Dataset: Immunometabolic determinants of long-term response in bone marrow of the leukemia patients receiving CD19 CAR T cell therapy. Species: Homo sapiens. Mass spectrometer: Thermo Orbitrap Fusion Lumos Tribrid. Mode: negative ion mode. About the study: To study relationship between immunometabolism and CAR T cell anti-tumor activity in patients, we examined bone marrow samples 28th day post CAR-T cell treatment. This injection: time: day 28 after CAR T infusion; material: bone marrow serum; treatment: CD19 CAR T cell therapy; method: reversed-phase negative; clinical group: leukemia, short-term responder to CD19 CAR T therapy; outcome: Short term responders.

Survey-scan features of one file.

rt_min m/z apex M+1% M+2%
8.11 446.2915 4.7e5 - -
8.12 427.1976 5.9e5 - -
8.12 223.0976 2.8e5 - -
8.12 313.1196 1.5e6 18 -
8.12 417.2134 2.6e5 - -
8.12 441.1769 2.0e5 - -
8.15 565.3019 9.8e5 34 -
8.15 227.1289 6.7e5 - -
8.15 1284.4245 4.2e5 62 -
8.16 237.1132 3.7e5 - -
8.17 610.3611 2.7e5 - -
8.17 377.0527 2.5e5 - -
8.18 328.1622 3.3e5 - -
8.18 583.3128 2.8e5 - -
8.19 769.4017 4.3e5 - -
8.19 323.0726 2.9e5 - -
8.19 247.0197 2.0e5 - -
8.20 363.0273 4.7e5 - -
8.20 205.0093 4.7e5 - -
8.20 269.0818 3.7e5 - -
8.21 225.1497 6.5e5 - -
8.21 537.2950 5.7e5 - -
8.21 261.1526 2.3e5 - -
8.22 446.2916 6.1e5 - -
8.23 411.1197 9.1e5 - -
8.23 489.1357 9.0e5 - -
8.23 483.1188 8.2e5 - -
8.23 461.0939 6.4e5 - -
8.23 467.1539 5.9e5 - -
8.23 239.1289 5.3e5 - -
8.23 493.0783 4.4e5 - -
8.23 848.4936 4.3e5 - -
8.23 224.5635 4.3e5 - -
8.23 641.3551 4.3e5 - -
8.23 797.2964 3.8e5 - -
8.23 164.9969 3.3e5 - -
8.23 548.0661 3.0e5 - -
8.23 716.2667 2.9e5 78 -
8.23 467.2653 2.3e5 - -
8.24 476.2657 7.2e5 - -
8.25 627.3758 9.5e5 38 -
8.25 329.2335 7.1e5 - -
8.26 209.0037 4.5e5 - -
8.26 245.0489 3.5e5 - -
8.27 663.2316 4.2e5 42 -
8.27 190.9285 4.1e5 - -
8.27 431.2291 3.2e5 - -
8.27 459.1413 2.8e5 - -
8.28 180.9895 7.2e5 - -
8.28 579.2787 4.3e5 - -
8.28 565.3018 3.6e5 - -
8.28 190.9935 3.3e5 - -
8.29 274.9952 7.2e5 - -
8.29 244.9854 6.4e5 - -
8.29 294.9832 2.3e5 - -
8.30 532.2895 6.2e5 - -
8.30 623.3442 5.0e5 - -
8.31 593.2300 9.2e5 44 -
8.31 641.3552 8.9e5 36 -
8.31 506.2657 7.6e5 - -
8.31 584.2822 6.7e5 - -
8.31 578.2652 5.3e5 - -
8.31 116.9957 4.1e5 - -
8.31 185.0031 3.3e5 - -
8.32 223.0001 1.0e6 - -
8.32 581.2408 5.5e5 - -
8.32 569.3215 4.3e5 - -
8.32 591.3035 2.8e5 - -
8.32 122.9853 2.3e5 - -
8.33 303.0268 3.6e5 - -
8.34 327.0988 1.2e6 - -
8.34 672.3067 9.3e5 33 -
8.34 174.9988 6.0e5 - -
8.34 497.2758 4.6e5 - -
8.34 385.1689 4.1e5 - -
8.34 509.2392 3.8e5 - -
8.34 283.0200 3.2e5 - -
8.35 307.0801 6.2e5 - -
8.35 384.0151 4.9e5 - -
8.35 287.0323 4.3e5 - -
8.35 253.0102 3.6e5 - -
8.35 378.9841 2.1e5 - -
8.36 329.0620 6.1e5 - -
8.36 463.9864 4.2e5 - -
8.36 521.2996 2.7e5 - -
8.37 273.0166 9.4e5 - -
8.38 695.3628 2.2e5 - -
8.40 241.1445 1.5e6 - -
8.40 192.9894 1.0e6 - -
8.40 417.2134 5.1e5 - -
8.40 357.1013 2.7e5 - -
8.41 238.9948 1.0e6 - -
8.41 395.0337 4.0e5 - -
8.42 218.9884 1.1e6 - -
8.42 387.1846 1.1e6 19 -
8.42 260.9974 7.7e5 - -
8.42 265.0103 5.8e5 - -
8.42 609.3140 5.7e5 - -
8.43 251.1288 9.2e5 - -
8.44 455.2290 1.4e6 - -
8.44 465.2496 1.1e6 30 -
8.44 130.9925 4.7e5 - -
8.44 384.0471 4.0e5 - -
8.45 255.0062 5.5e5 - -
8.45 194.9880 4.9e5 - -
8.45 605.3337 3.4e5 - -
8.45 485.9863 3.2e5 - -
8.46 716.2663 6.2e5 - -
8.46 606.3310 2.5e5 - -
8.47 443.1562 4.6e5 - -
8.47 315.0273 4.1e5 - -
8.47 341.0676 2.4e5 - -
8.48 215.0513 1.1e6 - -
8.48 197.0031 6.1e5 - -
8.48 128.9966 2.3e5 - -
8.48 234.9835 2.1e5 - -
8.49 301.1195 1.4e6 - -
8.49 611.3804 1.2e6 37 -
8.49 599.2515 9.5e5 - -
8.49 499.2912 9.0e5 - -
8.49 253.1445 6.6e5 - -
8.49 243.0332 6.1e5 - -
8.49 154.9926 4.1e5 - -
8.49 169.0082 3.3e5 - -
8.49 287.2227 3.1e5 - -
8.49 178.2958 2.9e5 - -
8.49 157.0870 2.4e5 - -
8.49 377.0439 2.1e5 - -
8.50 186.9988 8.0e5 - -
8.50 202.9937 7.3e5 - -
8.50 603.2231 6.5e5 - -
8.50 212.9972 4.0e5 - -
8.50 249.0157 3.5e5 - -
8.50 284.9802 3.5e5 - -
8.50 233.0042 3.3e5 - -
8.50 634.3343 2.6e5 - -
8.50 237.0157 2.4e5 - -
8.51 299.1865 4.5e5 - -
8.51 565.3020 4.5e5 - -
8.51 198.9824 2.8e5 - -
8.52 260.9793 2.7e5 - -
8.52 221.0820 2.6e5 - -
8.52 211.0187 2.4e5 - -
8.53 567.3498 1.4e6 - -
8.53 506.3252 1.3e6 - -
8.53 325.1845 4.4e5 - -
8.53 207.0052 4.2e5 - -
8.53 166.9927 2.4e5 - -
8.54 608.3189 2.3e5 - -
8.55 278.9878 1.2e6 - -
8.56 220.9843 9.5e5 - -
8.56 285.0164 4.9e5 - -
8.56 306.9830 3.0e5 - -
8.57 248.9792 4.2e5 - -
8.57 217.0093 2.4e5 - -
8.58 276.9914 1.1e6 - -
8.58 305.0231 1.0e6 - -
8.58 229.0094 8.3e5 - -
8.58 321.0175 7.6e5 - -
8.58 251.0925 7.0e5 - -
8.58 618.2334 4.1e5 - -
8.58 329.2335 3.5e5 - -
8.58 219.8455 2.2e5 - -
8.59 269.0218 3.6e5 - -
8.59 227.1289 3.2e5 - -
8.59 612.2164 2.5e5 - -
8.60 603.2728 1.0e6 28 -
8.60 163.1129 8.9e5 - -
8.60 628.1893 4.9e5 32 50
8.61 214.9937 8.8e5 - -
8.61 595.2894 6.6e5 - -
8.61 292.9863 6.5e5 - -
8.61 335.0334 4.0e5 - -
8.61 315.1814 3.1e5 - -
8.62 183.1390 8.2e5 - -
8.62 625.3597 7.3e5 31 -
8.62 606.3290 5.0e5 - -
8.62 162.9988 3.0e5 - -
8.63 319.0388 5.4e5 - -
8.63 663.2314 3.3e5 - -
8.64 337.1423 8.3e5 - -
8.64 275.0128 3.7e5 - -
8.65 193.0870 1.4e6 - -
8.65 283.0008 1.1e6 - -
8.65 597.2362 7.4e5 - -
8.65 178.2958 3.7e5 - -
8.65 624.3134 3.0e5 - -
8.66 541.3343 1.5e6 - -
8.66 299.0325 2.3e5 - -
8.67 285.2070 7.9e5 - -
8.67 653.2237 7.5e5 - -
8.67 567.3180 6.8e5 - -
8.67 611.3805 6.6e5 - -
8.67 295.0198 3.2e5 - -
8.67 213.0145 2.3e5 - -
8.67 461.0445 2.1e5 - -
8.68 313.1196 1.1e6 - -
8.68 319.0020 1.1e6 - -
8.68 287.0126 8.1e5 - -
8.68 277.0098 4.4e5 - -
